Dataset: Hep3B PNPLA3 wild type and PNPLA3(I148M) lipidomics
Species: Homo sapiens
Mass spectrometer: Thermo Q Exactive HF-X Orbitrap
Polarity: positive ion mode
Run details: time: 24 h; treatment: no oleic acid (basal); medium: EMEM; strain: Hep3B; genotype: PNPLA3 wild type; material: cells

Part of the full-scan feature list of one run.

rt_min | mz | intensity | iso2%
21.32 | 641.6037 | 7.7e5 | -
21.32 | 247.2418 | 7.5e5 | -
21.33 | 1289.1881 | 5.1e6 | 45
21.33 | 614.5870 | 4.3e6 | -
21.33 | 1194.1141 | 3.7e6 | -
21.33 | 419.3153 | 2.5e6 | -
21.33 | 910.7927 | 2.1e6 | -
21.33 | 313.3212 | 2.0e6 | -
21.33 | 243.2108 | 2.0e6 | -
21.33 | 1833.7107 | 1.8e6 | -
21.33 | 287.2730 | 1.5e6 | -
21.33 | 916.8324 | 1.5e6 | -
21.33 | 1217.1012 | 1.5e6 | -
21.33 | 367.3360 | 1.5e6 | -
21.33 | 259.2419 | 1.4e6 | -
21.33 | 215.1794 | 1.3e6 | -
21.33 | 969.8727 | 1.2e6 | -
21.33 | 273.2573 | 1.1e6 | -
21.33 | 723.5107 | 9.5e5 | -
21.33 | 1542.4205 | 6.7e5 | -
21.35 | 949.8183 | 2.6e6 | -
21.35 | 1342.2234 | 1.9e6 | -
21.35 | 570.4575 | 1.7e6 | -
21.35 | 1341.2197 | 1.3e6 | -
21.35 | 697.5897 | 1.2e6 | -
21.35 | 313.1433 | 1.2e6 | -
21.35 | 273.1848 | 1.0e6 | -
21.35 | 744.6664 | 9.1e5 | -
21.35 | 965.7926 | 9.0e5 | -
21.35 | 1005.8571 | 8.4e5 | -
21.35 | 925.7629 | 7.8e5 | -
21.35 | 313.2735 | 5.9e5 | -
21.35 | 739.7024 | 5.9e5 | -
21.35 | 408.3682 | 5.6e5 | -
21.36 | 869.8257 | 3.4e6 | -
21.36 | 383.3670 | 2.4e6 | -
21.36 | 274.2738 | 2.0e6 | -
21.36 | 383.3306 | 1.5e6 | -
21.36 | 217.1046 | 9.3e5 | -
21.36 | 1779.6329 | 7.1e5 | -
21.38 | 890.8173 | 5.0e6 | -
21.38 | 939.7777 | 3.9e6 | 23
21.38 | 724.6049 | 2.8e6 | -
21.38 | 645.5817 | 1.5e6 | -
21.38 | 961.8178 | 1.3e6 | -
21.38 | 1032.8941 | 1.2e6 | -
21.38 | 646.5850 | 1.2e6 | -
21.38 | 1568.4368 | 8.8e5 | -
21.38 | 1304.2040 | 7.9e5 | -
21.39 | 862.8214 | 4.4e6 | -
21.39 | 974.8729 | 3.4e6 | 27
21.39 | 985.8824 | 3.3e6 | -
21.39 | 1006.8786 | 3.1e6 | -
21.39 | 1754.6198 | 2.2e6 | -
21.39 | 876.8016 | 1.9e6 | -
21.39 | 851.7890 | 1.7e6 | -
21.39 | 825.7737 | 1.4e6 | -
21.39 | 1819.6654 | 1.4e6 | 75
21.39 | 617.5504 | 1.3e6 | -
21.39 | 760.5819 | 1.3e6 | -
21.39 | 702.5358 | 1.2e6 | -
21.39 | 589.5554 | 1.1e6 | -
21.39 | 1000.8978 | 9.3e5 | -
21.39 | 903.8202 | 9.0e5 | -
21.39 | 639.5815 | 8.9e5 | -
21.39 | 739.5735 | 8.1e5 | -
21.39 | 1367.2345 | 7.8e5 | -
21.39 | 716.5523 | 7.3e5 | -
21.39 | 911.7502 | 7.2e5 | -
21.39 | 928.0577 | 6.3e5 | -
21.39 | 638.6267 | 6.2e5 | -
21.41 | 619.5659 | 5.7e6 | 8
21.41 | 657.5928 | 3.2e6 | -
21.41 | 864.7984 | 2.9e6 | -
21.41 | 1793.6484 | 2.1e6 | 109
21.41 | 1027.9121 | 1.3e6 | -
21.41 | 942.8484 | 1.0e6 | -
21.41 | 504.0408 | 6.8e5 | -
21.44 | 948.8574 | 5.9e6 | 31
21.44 | 913.7622 | 5.6e6 | 26
21.44 | 591.5345 | 4.9e6 | -
21.44 | 1767.6340 | 3.8e6 | 87
21.44 | 850.7848 | 2.2e6 | -
21.44 | 885.0895 | 1.8e6 | -
21.44 | 900.6796 | 1.7e6 | -
21.44 | 886.0803 | 1.2e6 | -
21.44 | 901.6959 | 1.1e6 | -
21.44 | 1060.9271 | 7.6e5 | -
21.44 | 223.2041 | 7.6e5 | -
21.44 | 1004.9571 | 7.5e5 | -
21.44 | 708.6091 | 7.5e5 | -
21.44 | 211.1328 | 7.1e5 | -
21.44 | 1773.5905 | 6.2e5 | -
21.45 | 745.6562 | 7.2e6 | -
21.45 | 836.8061 | 4.9e6 | -
21.45 | 970.8798 | 3.8e6 | -
21.45 | 1034.9111 | 3.8e6 | 50
21.45 | 563.5395 | 2.0e6 | -
21.45 | 271.1515 | 1.0e6 | -
21.45 | 571.4603 | 5.8e5 | -
21.47 | 593.5500 | 5.9e6 | -
21.47 | 1741.6157 | 1.6e6 | 90
21.47 | 874.3241 | 8.2e5 | -
21.47 | 859.4035 | 7.2e5 | -
21.47 | 1013.8501 | 6.7e5 | -
21.48 | 565.5189 | 4.6e6 | -
21.48 | 922.8414 | 3.7e6 | 17
21.48 | 887.7467 | 3.2e6 | 19
21.48 | 1265.1877 | 1.9e6 | -
21.48 | 1716.6031 | 1.4e6 | -
21.48 | 381.3515 | 6.7e5 | -
21.49 | 654.6184 | 4.3e6 | -
21.49 | 1266.1935 | 2.4e6 | -
21.49 | 980.8641 | 1.3e6 | -
21.49 | 1503.4011 | 1.2e6 | -
21.49 | 1317.2191 | 1.2e6 | -
21.49 | 810.7903 | 1.0e6 | -
21.49 | 756.6638 | 8.0e5 | -
21.49 | 680.6369 | 6.8e5 | -
21.51 | 1593.4495 | 1.1e6 | 109
21.51 | 600.4676 | 1.1e6 | -
21.53 | 765.5940 | 2.0e6 | -
21.53 | 727.6387 | 1.8e6 | -
21.53 | 996.8952 | 1.3e6 | 57
21.53 | 391.2839 | 1.2e6 | -
21.53 | 257.2264 | 1.2e6 | -
21.53 | 215.1795 | 1.1e6 | -
21.53 | 287.2731 | 9.3e5 | -
21.53 | 259.2419 | 8.7e5 | -
21.53 | 273.2574 | 7.1e5 | -
21.53 | 989.8497 | 6.1e5 | -
21.54 | 1014.9048 | 3.1e6 | 33
21.54 | 979.8090 | 2.5e6 | 38
21.54 | 1685.5122 | 2.4e6 | 107
21.54 | 632.6341 | 2.0e6 | -
21.54 | 243.2108 | 1.6e6 | -
21.54 | 1408.2665 | 1.2e6 | -
21.54 | 772.6831 | 1.1e6 | -
21.54 | 234.0971 | 9.3e5 | -
21.54 | 1476.2502 | 8.6e5 | -
21.54 | 746.5630 | 8.3e5 | -
21.54 | 383.3308 | 8.1e5 | -
21.54 | 679.6344 | 8.0e5 | -
21.54 | 1478.2580 | 7.2e5 | -
21.54 | 247.2416 | 5.9e5 | -
21.56 | 684.6116 | 2.5e6 | -
21.56 | 1900.7317 | 9.6e5 | -
21.56 | 394.3525 | 9.4e5 | -
21.56 | 663.6393 | 9.3e5 | -
21.56 | 604.5378 | 8.8e5 | -
21.56 | 546.2848 | 7.0e5 | -
21.57 | 1659.4950 | 7.2e6 | 78
21.57 | 666.6574 | 1.8e6 | -
21.57 | 688.6335 | 1.2e6 | -
21.57 | 512.4157 | 8.7e5 | -
21.57 | 256.2632 | 7.4e5 | -
21.57 | 509.4750 | 6.0e5 | -
21.58 | 953.7934 | 7.1e6 | 26
21.58 | 924.5879 | 4.0e6 | -
21.58 | 1873.7118 | 3.8e6 | -
21.58 | 631.5655 | 3.6e6 | -
21.58 | 974.9100 | 3.1e6 | -
21.58 | 942.2637 | 2.7e6 | -
21.58 | 925.5793 | 2.7e6 | -
21.58 | 1853.6537 | 2.4e6 | -
21.58 | 1633.4797 | 1.5e6 | -
21.58 | 233.2115 | 1.3e6 | -
21.58 | 549.4877 | 1.2e6 | -
21.58 | 233.2186 | 1.1e6 | -
21.58 | 943.2823 | 9.7e5 | -
21.58 | 233.4624 | 8.3e5 | -
21.60 | 770.6809 | 4.6e6 | -
21.60 | 699.6027 | 3.3e6 | -
21.60 | 941.2470 | 3.0e6 | -
21.60 | 877.8051 | 1.3e6 | -
21.60 | 732.5499 | 8.6e5 | -
21.60 | 420.3182 | 7.5e5 | -
21.61 | 603.5346 | 2.2e6 | -
21.61 | 1826.6354 | 2.0e6 | 90
21.63 | 956.8633 | 3.1e6 | -
21.63 | 907.3585 | 1.4e6 | -
21.63 | 628.4996 | 1.1e6 | -
21.63 | 226.9649 | 9.9e5 | -
21.63 | 644.4939 | 9.5e5 | -
21.63 | 717.6144 | 9.1e5 | -
21.63 | 352.2456 | 8.5e5 | -
21.63 | 202.4052 | 5.9e5 | -
21.64 | 898.9167 | 4.6e6 | -
21.64 | 914.8820 | 4.4e6 | -
21.64 | 1800.6153 | 3.6e6 | 70
21.64 | 949.8979 | 2.1e6 | -
21.64 | 1018.9744 | 1.5e6 | -
21.64 | 226.7144 | 1.4e6 | -
21.64 | 1817.5928 | 1.3e6 | -
21.64 | 226.9586 | 1.0e6 | -
21.64 | 246.1011 | 9.9e5 | -
21.64 | 900.9000 | 9.6e5 | -
21.66 | 226.7075 | 1.7e6 | -
21.67 | 1775.6064 | 4.1e6 | -
21.67 | 703.6541 | 8.2e5 | -
